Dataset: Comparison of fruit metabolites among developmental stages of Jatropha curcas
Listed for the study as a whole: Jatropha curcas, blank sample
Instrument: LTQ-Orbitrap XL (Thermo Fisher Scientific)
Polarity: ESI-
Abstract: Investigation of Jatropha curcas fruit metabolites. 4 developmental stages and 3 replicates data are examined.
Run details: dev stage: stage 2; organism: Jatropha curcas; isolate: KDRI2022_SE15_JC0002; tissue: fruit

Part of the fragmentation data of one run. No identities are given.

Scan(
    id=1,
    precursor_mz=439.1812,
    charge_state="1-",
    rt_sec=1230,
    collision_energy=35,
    mass=np.array([392.952, 310.949, 149.098, 261.004, 220.860, 130.984]),
    rel_int=np.array([10000, 323, 227, 169, 132, 106])
)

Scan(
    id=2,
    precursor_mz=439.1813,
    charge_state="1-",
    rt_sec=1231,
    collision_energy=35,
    mass=np.array([392.940, 311.120, 149.056, 260.790, 220.796]),
    rel_int=np.array([10000, 260, 216, 199, 153])
)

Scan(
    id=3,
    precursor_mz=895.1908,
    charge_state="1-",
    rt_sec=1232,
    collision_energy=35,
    mass=np.array([446.995, 357.025, 327.152, 311.135, 297.024, 877.227, 681.137, 604.993, 804.717, 381.042, 808.849, 742.997, 867.085, 526.096, 851.308, 395.210, 576.293]),
    rel_int=np.array([10000, 1813, 1384, 429, 239, 231, 219, 198, 197, 192, 167, 139, 139, 132, 132, 131, 118])
)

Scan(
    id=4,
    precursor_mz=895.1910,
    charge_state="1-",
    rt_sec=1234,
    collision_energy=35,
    mass=np.array([447.000, 357.044, 327.136, 297.093, 429.046, 285.168, 387.219, 299.162, 339.046, 369.208, 833.463, 381.087, 370.884, 742.400, 269.113, 411.139]),
    rel_int=np.array([10000, 2073, 1458, 341, 290, 284, 191, 184, 164, 161, 132, 123, 113, 113, 109, 101])
)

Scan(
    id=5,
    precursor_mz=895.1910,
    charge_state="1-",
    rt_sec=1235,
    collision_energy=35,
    mass=np.array([447.039, 448.126, 326.946, 357.109, 358.048, 297.923, 873.829, 877.988, 411.094, 299.023, 835.022, 775.289, 430.098, 833.733, 429.273, 337.255, 283.698, 876.789, 804.487, 342.289, 440.112, 650.119, 273.156, 351.987, 311.202, 849.841]),
    rel_int=np.array([10000, 4658, 1398, 1238, 482, 476, 464, 407, 382, 323, 300, 248, 237, 228, 224, 168, 168, 156, 156, 156, 145, 122, 122, 122, 121, 110])
)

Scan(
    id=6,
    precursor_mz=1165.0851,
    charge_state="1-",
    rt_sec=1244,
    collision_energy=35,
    mass=np.array([1146.785, 1037.364, 1121.011, 1142.428, 1133.435, 1082.104, 1088.924, 1027.183, 932.066, 1074.743, 465.374, 1058.467, 994.965, 863.802, 1103.850, 555.298, 1140.833, 977.256]),
    rel_int=np.array([10000, 8970, 7881, 4788, 3604, 3250, 3054, 2830, 2825, 2551, 2263, 2126, 2125, 1765, 1757, 1458, 1190, 1047])
)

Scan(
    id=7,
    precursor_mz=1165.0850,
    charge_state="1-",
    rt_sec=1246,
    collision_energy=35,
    mass=np.array([1142.688, 999.386, 990.407, 1128.119, 1133.598, 1102.384, 931.081, 1146.750, 1120.985, 933.028, 948.775, 864.194, 983.755, 1101.145, 1132.898, 1011.835, 938.480, 1058.736, 1111.781, 1128.919, 774.684, 931.885, 595.046, 984.968, 811.044, 883.538, 977.630, 1037.630, 612.914, 1118.906, 884.738]),
    rel_int=np.array([10000, 2622, 2605, 2465, 2405, 2236, 2213, 2150, 1849, 1438, 1259, 1183, 1078, 997, 955, 741, 660, 660, 660, 623, 623, 580, 547, 510, 510, 473, 473, 435, 287, 249, 215])
)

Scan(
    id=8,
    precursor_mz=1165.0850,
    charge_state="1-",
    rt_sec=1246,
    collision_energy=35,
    mass=np.array([1143.102, 1121.185, 1147.954, 949.398, 999.430, 1005.751, 1103.712, 1143.956, 950.291, 950.938, 1144.635, 1129.664, 913.833, 1102.839, 1090.547, 948.660, 1146.583, 1121.901, 1133.251, 915.518, 932.903, 985.625, 1082.850, 1105.294, 883.135, 1111.771, 1134.024, 1077.845, 1043.350, 933.786, 1128.618, 912.921, 744.167, 1011.823, 1101.888, 647.607]),
    rel_int=np.array([10000, 5508, 4443, 4065, 2937, 2754, 2676, 2620, 2432, 1377, 1252, 1216, 1176, 1093, 1085, 1046, 1030, 1013, 917, 883, 876, 745, 710, 707, 700, 664, 663, 629, 623, 536, 536, 498, 494, 494, 494, 451])
)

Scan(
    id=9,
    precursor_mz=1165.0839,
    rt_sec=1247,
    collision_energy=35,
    mass=np.array([1142.877, 1142.246, 1133.530, 999.364, 1090.643, 1120.841, 749.169, 932.674, 1127.756, 1147.015, 1099.380, 1147.621, 977.097, 948.897, 1076.123, 1089.001, 1143.495, 930.744, 1129.044, 1134.229, 839.971, 955.152, 864.194, 901.231, 1102.836, 1110.805, 985.024, 1092.664, 884.012, 833.811, 1140.625]),
    rel_int=np.array([10000, 3933, 2213, 1415, 1367, 1350, 1096, 1005, 892, 892, 681, 635, 612, 575, 555, 375, 307, 304, 300, 292, 284, 284, 266, 247, 230, 211, 193, 193, 175, 157, 157])
)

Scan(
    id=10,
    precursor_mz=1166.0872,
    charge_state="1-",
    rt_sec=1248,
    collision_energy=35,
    mass=np.array([948.682, 1102.638, 1142.808, 1146.438, 1128.552, 1120.987, 1143.739, 1071.853, 949.731, 1147.408, 1117.143, 1129.517, 1103.643, 930.755, 1134.101, 1070.741, 1110.716, 1076.841, 1149.906, 999.559, 1111.789, 998.230, 1121.915, 1131.945, 1077.915, 511.215, 1059.779, 1125.211, 1052.646, 1053.885, 932.865, 1089.710, 1041.132, 950.897, 1148.112, 1087.186]),
    rel_int=np.array([10000, 9541, 3787, 3342, 2703, 2213, 1758, 1197, 980, 969, 880, 841, 807, 803, 711, 558, 518, 479, 472, 394, 390, 383, 376, 363, 349, 348, 336, 335, 330, 329, 308, 305, 293, 283, 273, 269])
)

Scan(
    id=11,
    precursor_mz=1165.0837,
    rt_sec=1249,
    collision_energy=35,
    mass=np.array([1142.523, 1134.491, 1146.859, 998.845, 1119.100, 1120.961, 1143.489, 999.464, 844.987, 948.654, 1088.257, 1076.974, 785.247, 1125.137, 1058.734, 1049.514, 1132.921, 932.651, 859.141, 1034.625, 1053.099, 976.523, 832.639, 1102.817]),
    rel_int=np.array([10000, 3887, 3193, 2542, 2045, 1854, 1249, 1207, 967, 951, 792, 740, 706, 685, 540, 534, 478, 363, 334, 334, 250, 249, 248, 237])
)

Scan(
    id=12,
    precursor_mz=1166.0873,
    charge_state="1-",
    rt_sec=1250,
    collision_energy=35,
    mass=np.array([948.894, 1102.466, 1143.178, 949.813, 1128.645, 950.955, 1145.895, 1103.588, 1120.869, 1088.810, 1149.992, 1121.475, 1126.000, 1100.043, 1084.997, 989.796, 999.619, 1029.584, 1120.022, 436.267, 1005.970, 1077.871, 951.733, 1132.643, 1053.681, 1041.209, 1146.799, 978.383, 1044.335, 1144.339, 1133.981, 1070.708, 583.120, 931.221, 1052.690, 662.378]),
    rel_int=np.array([10000, 7837, 7583, 4006, 2896, 2489, 2476, 2380, 1912, 1637, 1390, 1192, 1108, 1032, 967, 895, 832, 790, 724, 597, 596, 594, 486, 461, 459, 403, 403, 401, 379, 378, 377, 376, 349, 349, 349, 349])
)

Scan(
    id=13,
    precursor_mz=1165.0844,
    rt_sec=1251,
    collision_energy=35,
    mass=np.array([1142.255, 1142.952, 1120.540, 999.002, 948.577, 1089.409, 1071.042, 1121.313, 984.191, 1012.935, 1140.174, 931.612, 1146.326, 1111.856, 930.927, 976.992, 1077.016, 1133.640, 1147.282, 441.225, 1074.894, 951.102, 883.109, 1058.617, 1014.038]),
    rel_int=np.array([10000, 9282, 6113, 4360, 2416, 2168, 1978, 1854, 1772, 1519, 1365, 1196, 1091, 1078, 965, 905, 792, 733, 733, 674, 578, 565, 561, 503, 388])
)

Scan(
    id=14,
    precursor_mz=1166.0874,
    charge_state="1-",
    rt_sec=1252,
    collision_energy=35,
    mass=np.array([948.741, 1102.922, 1142.995, 1146.324, 1120.827, 1103.725, 949.814, 1128.525, 1070.871, 1147.771, 930.890, 913.831, 1005.605, 1084.284, 601.869, 1144.088, 968.811, 1058.795, 1077.040, 1098.017, 1085.911, 883.551, 932.308, 1059.975, 1077.773, 1078.696, 1091.877, 1003.346, 1129.320, 1144.802, 701.896, 866.269, 1110.483, 1072.211, 1147.124, 1042.834]),
    rel_int=np.array([10000, 9043, 6772, 4402, 4038, 3411, 3069, 2720, 2546, 2041, 1895, 1549, 1313, 1185, 1074, 945, 917, 902, 777, 696, 659, 612, 572, 572, 572, 572, 570, 530, 495, 488, 414, 408, 406, 405, 397, 365])
)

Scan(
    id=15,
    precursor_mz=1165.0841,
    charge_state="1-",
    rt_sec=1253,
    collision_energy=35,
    mass=np.array([1143.271, 950.942, 1146.546, 1121.186, 977.549, 827.320, 1070.917, 906.463, 1090.606, 1142.560, 1128.900, 859.000, 1133.797, 1119.805, 1102.828]),
    rel_int=np.array([10000, 3804, 2747, 2125, 2019, 1829, 1648, 1636, 1459, 1366, 1182, 1091, 1000, 815, 721])
)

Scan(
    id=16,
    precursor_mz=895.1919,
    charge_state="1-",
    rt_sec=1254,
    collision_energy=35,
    mass=np.array([447.036, 327.059, 357.188, 297.123, 299.190, 285.124, 393.162, 369.104, 284.113]),
    rel_int=np.array([10000, 3611, 1335, 330, 318, 176, 146, 141, 125])
)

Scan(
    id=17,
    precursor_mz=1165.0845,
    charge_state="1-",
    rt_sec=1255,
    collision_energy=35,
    mass=np.array([948.773, 1120.790, 1142.749, 1103.229, 950.000, 953.682, 1088.781, 1111.539, 1092.648, 1102.160, 1146.639, 715.088, 801.341, 930.961, 1147.577, 1053.001, 445.015]),
    rel_int=np.array([10000, 8086, 5254, 4517, 3887, 3621, 3562, 3020, 2886, 2605, 2502, 2358, 2197, 1920, 1919, 1781, 1643])
)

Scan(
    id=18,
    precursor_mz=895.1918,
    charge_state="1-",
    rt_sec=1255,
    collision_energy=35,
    mass=np.array([447.024, 327.063, 357.102, 299.203, 297.103, 369.160, 285.202, 284.127, 393.185]),
    rel_int=np.array([10000, 3604, 1490, 316, 303, 211, 155, 153, 125])
)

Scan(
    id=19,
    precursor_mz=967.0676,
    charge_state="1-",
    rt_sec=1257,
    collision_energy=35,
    mass=np.array([934.947, 948.635, 301.138, 933.947, 904.960, 302.097, 633.094, 632.477, 601.143, 635.010, 886.671, 628.804, 798.663, 559.082, 347.101, 399.423, 878.699, 614.083, 395.311, 333.171, 709.033, 614.947, 300.316, 922.969, 719.370, 829.226, 298.715, 290.707, 773.018, 767.252, 430.828, 765.720, 347.962, 664.858, 531.175, 465.315]),
    rel_int=np.array([10000, 5791, 1464, 1196, 1065, 828, 539, 435, 431, 420, 418, 362, 354, 320, 265, 264, 262, 261, 250, 242, 240, 238, 228, 204, 193, 173, 171, 170, 148, 148, 148, 147, 136, 136, 125, 125])
)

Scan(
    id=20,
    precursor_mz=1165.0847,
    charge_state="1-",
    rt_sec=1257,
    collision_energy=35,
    mass=np.array([1142.854, 948.476, 1052.629, 930.876, 1089.953, 531.072, 1102.463, 913.018, 665.138, 1085.264, 1127.512, 646.648, 1009.181, 949.814, 1128.983, 1145.057, 717.406, 933.235]),
    rel_int=np.array([10000, 8828, 5508, 5098, 4661, 4272, 4214, 3774, 3770, 3574, 3330, 3103, 2659, 2433, 2433, 2209, 1987, 1986])
)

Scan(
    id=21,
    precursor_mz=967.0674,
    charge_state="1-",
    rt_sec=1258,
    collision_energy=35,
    mass=np.array([934.978, 948.718, 300.966, 633.072, 934.289, 635.130, 933.674, 301.992, 904.880, 917.090, 906.910, 766.896, 462.768, 922.883, 377.312, 443.386, 921.088, 897.944, 771.392, 912.887, 879.055, 614.969, 778.909, 930.952, 602.796, 939.261, 290.926, 949.654, 902.114, 799.137, 619.018, 894.798, 399.020, 444.836, 765.163, 299.371]),
    rel_int=np.array([10000, 6118, 3335, 1919, 926, 843, 775, 756, 475, 403, 375, 369, 351, 351, 301, 298, 294, 289, 273, 259, 238, 237, 228, 220, 220, 213, 202, 201, 185, 184, 176, 176, 167, 158, 150, 149])
)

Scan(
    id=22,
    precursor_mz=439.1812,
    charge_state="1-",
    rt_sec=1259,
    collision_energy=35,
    mass=np.array([393.090]),
    rel_int=np.array([10000])
)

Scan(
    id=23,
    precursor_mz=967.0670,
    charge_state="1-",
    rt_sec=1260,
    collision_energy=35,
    mass=np.array([935.107, 934.415, 948.866, 300.947, 632.854, 635.130, 904.774, 948.212, 301.972, 446.051, 916.807, 464.441, 628.732, 886.937, 303.158, 764.909, 445.199, 299.245, 444.037, 317.121, 949.810, 281.318, 906.544, 371.081, 274.122, 615.170, 404.966, 646.621, 287.040, 463.330, 417.281, 902.814, 462.112, 907.193, 407.013, 329.100]),
    rel_int=np.array([10000, 6724, 3970, 3962, 1610, 1017, 987, 933, 705, 383, 375, 324, 307, 298, 292, 282, 274, 273, 265, 230, 224, 224, 221, 221, 214, 213, 197, 188, 179, 173, 162, 154, 154, 153, 145, 137])
)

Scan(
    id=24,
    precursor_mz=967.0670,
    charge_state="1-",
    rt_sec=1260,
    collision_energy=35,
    mass=np.array([934.891, 935.877, 949.782, 301.070, 948.804, 635.385, 633.231, 636.344, 303.124, 614.095, 634.243, 933.444, 905.945, 465.082, 922.910, 906.597, 860.064, 799.070, 914.916, 614.769, 904.737, 770.246, 463.088, 464.442, 388.164, 877.005, 621.887, 642.987, 891.004, 512.745, 302.257, 425.029, 734.567, 475.499, 601.194, 690.869]),
    rel_int=np.array([10000, 4839, 4500, 2913, 1948, 670, 584, 583, 495, 377, 369, 364, 350, 317, 300, 265, 241, 234, 223, 222, 212, 208, 205, 205, 204, 181, 179, 151, 137, 137, 137, 130, 124, 119, 117, 110])
)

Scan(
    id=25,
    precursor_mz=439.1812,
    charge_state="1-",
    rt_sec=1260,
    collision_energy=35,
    mass=np.array([393.095]),
    rel_int=np.array([10000])
)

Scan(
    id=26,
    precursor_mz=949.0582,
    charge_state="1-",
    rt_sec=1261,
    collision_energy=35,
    mass=np.array([930.782, 912.857, 902.904, 299.075, 885.012, 894.815, 912.156, 557.193, 594.972, 601.083, 317.058, 273.112, 876.887, 762.809]),
    rel_int=np.array([10000, 5366, 732, 670, 501, 224, 198, 149, 115, 108, 107, 101, 101, 100])
)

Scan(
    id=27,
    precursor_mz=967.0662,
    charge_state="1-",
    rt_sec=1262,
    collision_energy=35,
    mass=np.array([934.877, 301.010, 948.895, 933.930, 633.210, 904.870, 302.106, 948.292, 886.928, 916.838, 600.767, 635.126, 935.728, 442.993, 930.999, 298.907, 613.739, 446.117, 585.203, 300.014, 665.000, 907.020, 814.530, 407.152, 570.301, 903.027, 628.936, 938.501, 876.706, 451.359, 898.992, 922.976, 494.142, 796.925, 648.954, 765.163]),
    rel_int=np.array([10000, 4348, 3562, 3040, 1202, 751, 551, 529, 511, 490, 404, 386, 282, 277, 276, 248, 248, 242, 241, 234, 233, 222, 215, 215, 208, 201, 181, 173, 168, 166, 156, 148, 132, 131, 131, 125])
)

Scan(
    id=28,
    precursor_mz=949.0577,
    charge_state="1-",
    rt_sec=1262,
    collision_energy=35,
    mass=np.array([930.770, 912.830, 902.776, 299.050, 884.969, 894.852, 868.829, 301.124, 600.928, 271.061, 876.957, 317.022, 931.442, 594.907]),
    rel_int=np.array([10000, 6582, 1228, 561, 394, 253, 240, 216, 188, 175, 167, 153, 133, 125])
)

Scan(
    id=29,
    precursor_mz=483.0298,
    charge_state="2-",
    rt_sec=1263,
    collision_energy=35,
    mass=np.array([447.079, 474.050, 464.893, 451.064, 452.084, 271.144, 331.176, 635.235, 461.034, 437.142]),
    rel_int=np.array([10000, 1342, 897, 839, 451, 309, 295, 213, 129, 104])
)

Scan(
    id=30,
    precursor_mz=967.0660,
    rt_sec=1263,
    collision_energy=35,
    mass=np.array([934.814, 301.077, 948.737, 933.737, 463.121, 930.810, 614.984, 303.022, 905.063, 407.216, 876.826, 922.933, 462.029, 302.038, 482.914, 916.939, 601.182, 613.078, 935.467, 377.182, 447.129, 291.107, 612.314, 652.371, 299.036, 855.103, 664.754, 602.803, 886.407, 862.907, 859.203, 451.032, 708.043, 913.329, 746.916]),
    rel_int=np.array([10000, 4534, 2109, 1351, 758, 493, 414, 386, 279, 278, 272, 260, 253, 253, 240, 236, 232, 200, 198, 195, 186, 182, 177, 160, 148, 147, 147, 146, 142, 140, 135, 133, 120, 107, 106])
)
